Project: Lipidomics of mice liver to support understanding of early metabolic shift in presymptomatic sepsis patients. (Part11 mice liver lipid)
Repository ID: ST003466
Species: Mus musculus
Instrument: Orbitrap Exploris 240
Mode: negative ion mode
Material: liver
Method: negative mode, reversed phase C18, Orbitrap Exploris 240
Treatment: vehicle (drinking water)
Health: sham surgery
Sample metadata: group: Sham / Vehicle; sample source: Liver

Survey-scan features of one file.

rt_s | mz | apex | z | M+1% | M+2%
866 | 1475.212 | 1.9e5 | - | - | -
866 | 436.877 | 1.7e5 | - | - | -
866 | 1263.141 | 1.5e5 | - | - | -
866 | 1225.132 | 1.4e5 | - | - | -
867 | 387.097 | 1.4e6 | 1 | 31 | 22
867 | 1235.256 | 1.4e6 | 1 | 56 | 41
867 | 1099.273 | 1.0e6 | 1 | 103 | -
867 | 965.194 | 9.4e5 | - | - | -
867 | 378.918 | 8.5e5 | - | - | -
867 | 1408.323 | 8.0e5 | 1 | 125 | -
867 | 1357.190 | 7.2e5 | - | - | -
867 | 1421.346 | 7.1e5 | 1 | 119 | -
867 | 298.047 | 6.0e5 | - | - | -
867 | 203.087 | 5.9e5 | - | - | -
867 | 299.044 | 5.0e5 | - | - | -
867 | 446.905 | 4.6e5 | - | - | -
867 | 1398.571 | 4.5e5 | - | - | -
867 | 1395.574 | 3.8e5 | 1 | 131 | -
867 | 203.074 | 3.7e5 | - | - | -
867 | 201.071 | 3.0e5 | - | - | -
867 | 1025.252 | 2.8e5 | 1 | 89 | -
867 | 952.236 | 2.8e5 | 1 | 48 | -
867 | 1381.222 | 2.7e5 | - | - | -
867 | 878.216 | 2.6e5 | - | - | -
867 | 1443.232 | 2.4e5 | 1 | 108 | -
867 | 879.215 | 2.4e5 | - | - | -
867 | 644.850 | 2.3e5 | - | - | -
867 | 1283.097 | 2.2e5 | - | - | -
867 | 1240.143 | 2.2e5 | - | - | -
867 | 1404.232 | 2.1e5 | - | - | -
867 | 803.197 | 1.9e5 | - | - | -
867 | 951.233 | 1.9e5 | - | - | -
867 | 1380.229 | 1.7e5 | - | - | -
867 | 1496.249 | 1.7e5 | - | - | -
867 | 1451.262 | 1.6e5 | - | - | -
868 | 242.943 | 9.4e5 | - | - | -
868 | 440.889 | 3.4e5 | - | - | -
868 | 650.868 | 2.9e5 | - | - | -
868 | 1359.189 | 2.2e5 | - | - | -
868 | 572.852 | 1.9e5 | - | - | -
868 | 227.493 | 1.7e5 | - | - | -
868 | 1233.257 | 9.8e5 | 1 | 101 | -
868 | 1341.264 | 6.1e5 | - | - | -
868 | 969.192 | 2.5e5 | - | - | -
868 | 1478.205 | 2.5e5 | 1 | 67 | -
868 | 1343.263 | 2.3e5 | - | - | -
868 | 640.839 | 1.8e5 | - | - | -
869 | 1299.220 | 2.6e5 | - | - | -
869 | 1011.129 | 1.5e5 | - | - | -
872 | 1285.194 | 7.7e5 | 1 | 80 | 62
872 | 1362.211 | 7.2e5 | 1 | 120 | 86
872 | 1361.209 | 5.1e5 | - | - | -
872 | 1283.194 | 4.8e5 | 1 | 121 | -
872 | 256.955 | 1.8e5 | - | - | -
873 | 1344.162 | 2.0e5 | - | - | -
873 | 493.242 | 1.8e5 | - | - | -
873 | 694.635 | 3.8e5 | 1 | 49 | -
873 | 1306.205 | 2.7e5 | - | - | -
874 | 1253.214 | 5.7e5 | 1 | 51 | -
874 | 1313.196 | 3.8e5 | 1 | 61 | 59
874 | 210.950 | 1.8e5 | - | - | -
874 | 1374.253 | 1.5e5 | - | - | -
875 | 1116.212 | 3.4e5 | 1 | 96 | -
875 | 1331.306 | 1.2e6 | 1 | 113 | -
875 | 1426.338 | 2.3e5 | 1 | 86 | 68
875 | 1260.344 | 1.7e5 | 1 | 85 | 55
875 | 1352.229 | 1.5e5 | - | - | -
876 | 1025.162 | 4.7e5 | 1 | 91 | 95
876 | 1301.245 | 3.9e5 | 1 | 104 | 107
876 | 1381.303 | 3.0e5 | 1 | 119 | -
876 | 1387.300 | 1.5e5 | - | - | -
877 | 1097.201 | 8.5e5 | 1 | 106 | -
877 | 1225.227 | 4.3e5 | 1 | 83 | 62
877 | 1223.229 | 3.1e5 | 1 | 112 | -
877 | 1342.195 | 1.7e5 | 1 | 107 | -
877 | 706.636 | 2.0e5 | 1 | 41 | -
878 | 697.610 | 1.5e5 | 1 | 67 | -
879 | 680.619 | 1.1e6 | 1 | 56 | 11
879 | 670.591 | 3.9e5 | 1 | 41 | 30
880 | 1294.225 | 1.5e6 | 1 | 98 | 77
880 | 1293.225 | 1.1e6 | - | - | -
880 | 1482.343 | 5.1e5 | 1 | 145 | -
880 | 1248.308 | 3.4e5 | 1 | 112 | -
880 | 951.234 | 2.8e5 | 1 | 88 | 67
880 | 1247.305 | 2.3e5 | - | - | -
880 | 967.194 | 2.1e5 | - | - | -
880 | 1251.308 | 1.7e5 | - | - | -
880 | 1026.253 | 1.7e5 | 1 | 78 | -
881 | 240.059 | 1.3e6 | 1 | 8 | -
881 | 1175.289 | 1.1e6 | 1 | 57 | 29
881 | 241.056 | 9.1e5 | - | - | -
881 | 1173.289 | 7.6e5 | 1 | 116 | -
881 | 298.047 | 6.6e5 | - | - | -
881 | 387.097 | 5.0e5 | 1 | 32 | -
881 | 203.087 | 4.5e5 | - | - | -
881 | 299.044 | 3.6e5 | - | - | -
881 | 877.215 | 3.0e5 | 1 | 77 | 75
881 | 1495.362 | 2.9e5 | 1 | 129 | 102
881 | 1235.149 | 2.9e5 | - | - | -
881 | 1099.273 | 2.6e5 | 1 | 104 | 102
881 | 1470.123 | 2.3e5 | 1 | 125 | -
881 | 1382.217 | 1.9e5 | - | - | -
881 | 1025.253 | 1.5e5 | - | - | -
881 | 1312.186 | 4.3e5 | 1 | 89 | -
881 | 1237.148 | 3.5e5 | 1 | 73 | 36
881 | 201.071 | 2.5e5 | - | - | -
881 | 1254.214 | 2.3e5 | - | - | -
881 | 203.074 | 2.2e5 | - | - | -
881 | 504.864 | 1.9e5 | - | - | -
882 | 743.139 | 1.2e6 | 1 | 72 | 63
882 | 1379.228 | 1.5e5 | - | - | -
883 | 368.889 | 2.5e5 | - | - | -
883 | 1342.265 | 3.5e5 | - | - | -
885 | 1375.245 | 2.4e5 | 1 | 79 | 67
885 | 1452.262 | 2.0e5 | 1 | 122 | 102
885 | 1306.203 | 1.6e5 | - | - | -
885 | 1287.282 | 1.6e5 | 1 | 127 | 101
885 | 1312.204 | 3.1e5 | 1 | 65 | -
885 | 1499.159 | 2.0e5 | - | - | -
885 | 1427.120 | 1.5e5 | - | - | -
886 | 299.002 | 1.9e5 | - | - | -
886 | 713.574 | 1.6e5 | 1 | 42 | -
887 | 493.242 | 2.4e5 | 1 | 32 | -
887 | 210.950 | 1.9e5 | - | - | -
887 | 256.955 | 1.8e5 | - | - | -
887 | 341.049 | 1.5e5 | - | - | -
888 | 1173.289 | 2.6e5 | 1 | 100 | -
889 | 1301.245 | 3.5e5 | 1 | 110 | -
889 | 1246.234 | 2.1e5 | - | - | -
889 | 1225.227 | 4.7e5 | 1 | 77 | 57
889 | 1223.228 | 3.0e5 | 1 | 116 | -
890 | 1098.202 | 1.0e6 | 1 | 85 | 62
890 | 1405.327 | 6.2e5 | 1 | 134 | -
890 | 875.145 | 2.9e5 | - | - | -
890 | 1416.227 | 1.8e5 | 1 | 81 | 62
890 | 877.145 | 1.8e5 | 1 | 63 | 34
890 | 1097.201 | 9.0e5 | - | - | -
890 | 1087.128 | 5.0e5 | 1 | 63 | 42
890 | 1175.178 | 4.0e5 | - | - | -
890 | 803.105 | 2.7e5 | 1 | 82 | 59
890 | 1455.320 | 1.7e5 | 1 | 134 | -
891 | 1441.191 | 5.9e5 | - | - | -
891 | 1439.193 | 3.6e5 | - | - | -
891 | 1029.159 | 1.5e5 | - | - | -
892 | 1254.214 | 2.4e5 | - | - | -
892 | 225.025 | 1.2e6 | - | - | -
892 | 582.880 | 3.2e5 | - | - | -
892 | 1247.306 | 2.5e5 | 1 | 113 | -
893 | 1337.269 | 1.0e6 | - | - | -
893 | 1442.191 | 4.8e5 | 1 | 80 | 44
893 | 240.058 | 4.1e5 | - | - | -
893 | 298.047 | 3.6e5 | - | - | -
893 | 241.056 | 3.5e5 | - | - | -
893 | 951.233 | 2.3e5 | 1 | 88 | 67
893 | 299.043 | 2.2e5 | - | - | -
893 | 1026.252 | 2.0e5 | 1 | 77 | 41
893 | 1025.250 | 1.7e5 | - | - | -
894 | 1338.269 | 1.4e6 | 1 | 111 | 84
894 | 684.606 | 5.3e5 | 1 | 40 | 36
894 | 1440.193 | 5.0e5 | - | - | -
894 | 711.625 | 2.0e5 | 1 | 46 | -
898 | 1225.227 | 2.4e5 | 1 | 78 | -
898 | 461.116 | 2.2e5 | 1 | 37 | 24
898 | 1224.228 | 1.5e5 | - | - | -
898 | 256.955 | 1.6e5 | - | - | -
898 | 299.002 | 1.5e5 | - | - | -
899 | 210.950 | 1.8e5 | - | - | -
900 | 493.242 | 1.7e5 | - | - | -
904 | 743.139 | 6.7e5 | 1 | 74 | 56
904 | 297.047 | 1.0e6 | - | - | -
904 | 224.027 | 1.0e6 | 1 | 9 | -
904 | 225.025 | 7.8e5 | - | - | -
904 | 240.059 | 3.0e5 | - | - | -
904 | 1278.302 | 2.8e5 | 1 | 106 | 79
904 | 1489.287 | 2.5e5 | - | - | -
904 | 298.047 | 2.2e5 | - | - | -
904 | 241.056 | 1.9e5 | - | - | -
904 | 1025.252 | 1.5e5 | 1 | 93 | 92
904 | 299.044 | 1.5e5 | - | - | -
904 | 1321.330 | 1.4e5 | 1 | 128 | -
905 | 1277.301 | 2.1e5 | - | - | -
905 | 1491.286 | 1.5e5 | - | - | -
910 | 1421.949 | 3.4e5 | 1 | 94 | 42
912 | 493.242 | 2.1e5 | - | - | -
912 | 299.002 | 2.0e5 | - | - | -
912 | 256.955 | 1.6e5 | - | - | -
912 | 210.950 | 1.6e5 | - | - | -
912 | 341.049 | 1.4e5 | - | - | -
913 | 1469.947 | 5.6e5 | 1 | 84 | 44
915 | 239.060 | 1.4e6 | - | - | -
915 | 313.078 | 8.8e5 | 1 | 22 | 13
915 | 224.027 | 6.4e5 | 1 | 6 | 5
915 | 297.047 | 5.6e5 | - | - | -
915 | 225.025 | 4.5e5 | - | - | -
915 | 1026.163 | 2.0e5 | 1 | 94 | 56
915 | 241.057 | 1.6e5 | - | - | -
915 | 240.059 | 1.5e5 | - | - | -
915 | 298.047 | 1.5e5 | - | - | -
916 | 1025.162 | 1.9e5 | - | - | -
916 | 1473.980 | 1.8e5 | 1 | 81 | 45
